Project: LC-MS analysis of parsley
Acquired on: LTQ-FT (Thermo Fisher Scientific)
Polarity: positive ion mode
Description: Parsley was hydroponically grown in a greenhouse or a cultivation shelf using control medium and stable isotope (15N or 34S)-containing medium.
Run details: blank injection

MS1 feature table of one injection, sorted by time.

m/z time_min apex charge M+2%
502.6385 103.60 3.3e4 - -
394.9285 103.64 2.8e4 - -
310.3104 103.64 2.6e4 - -
614.3433 103.71 5.2e4 - -
614.3520 103.74 7.3e4 - -
552.9159 103.74 6.1e4 - -
1105.8046 103.74 2.8e4 - -
368.5976 103.78 2.3e4 - -
614.3102 103.81 6.2e4 - -
552.8846 103.81 5.1e4 - -
691.0949 103.81 4.8e4 - -
552.8684 103.95 5.4e4 - -
691.0834 103.95 5.0e4 - -
502.6097 103.95 3.1e4 - -
394.9109 103.95 2.2e4 - -
643.5116 103.98 2.4e4 - -
818.5274 104.02 2.5e4 - -
614.3258 104.05 6.0e4 - -
795.4513 104.12 2.9e4 - -
547.6011 104.12 2.2e4 - -
552.8842 104.16 6.3e4 - -
358.3680 104.16 2.5e4 - -
425.2996 104.16 2.2e4 - -
691.1013 104.22 6.0e4 - -
614.3058 104.26 5.8e4 - -
552.8772 104.26 5.2e4 - -
502.6172 104.26 3.3e4 - -
789.8272 104.29 3.8e4 - -
502.6374 104.32 3.5e4 - -
789.8461 104.32 3.2e4 - -
614.3370 104.38 2.9e4 - -
394.9152 104.38 2.4e4 - -
436.4000 104.38 2.1e4 - -
568.5487 104.41 1.4e5 1 -
256.2635 104.41 4.1e4 1 -
413.3239 104.41 2.8e4 - -
502.6235 104.45 3.9e4 - -
1105.7385 104.45 2.9e4 - -
921.4585 104.45 2.6e4 - -
460.7419 104.45 2.3e4 - -
614.3166 104.48 7.7e4 - -
394.9244 104.48 2.9e4 - -
368.5992 104.48 2.6e4 - -
425.3034 104.48 2.3e4 - -
1348.9181 104.52 2.2e4 - -
552.9045 104.55 4.6e4 - -
643.5125 104.55 2.6e4 - -
394.9293 104.62 2.5e4 - -
585.4706 104.62 2.2e4 - -
368.5991 104.62 2.1e4 - -
1382.1550 104.65 3.1e4 - -
552.8722 104.72 5.5e4 - -
691.0825 104.72 5.4e4 - -
614.2891 104.72 2.2e4 - -
546.5977 104.76 4.7e4 - -
789.8202 104.76 3.7e4 - -
368.5891 104.76 2.3e4 - -
354.3369 104.79 2.4e4 - -
552.9183 104.79 2.1e4 - -
614.3344 104.82 5.1e4 - -
691.1236 104.82 4.9e4 - -
552.9029 104.82 4.3e4 - -
502.6390 104.82 2.8e4 - -
502.6484 104.82 2.1e4 - -
614.3204 104.88 6.0e4 - -
552.8901 104.88 5.6e4 - -
502.6292 104.88 3.2e4 - -
425.3050 104.88 2.2e4 - -
594.5644 104.92 1.3e5 1 9
282.2792 104.92 6.2e4 - -
1105.7487 104.92 2.4e4 - -
358.3680 104.92 2.2e4 - -
614.3089 104.95 6.7e4 - -
789.8308 104.95 3.5e4 - -
552.8755 104.98 5.8e4 - -
502.6187 104.98 4.1e4 - -
789.8125 104.98 3.1e4 - -
354.3185 105.13 5.0e4 - -
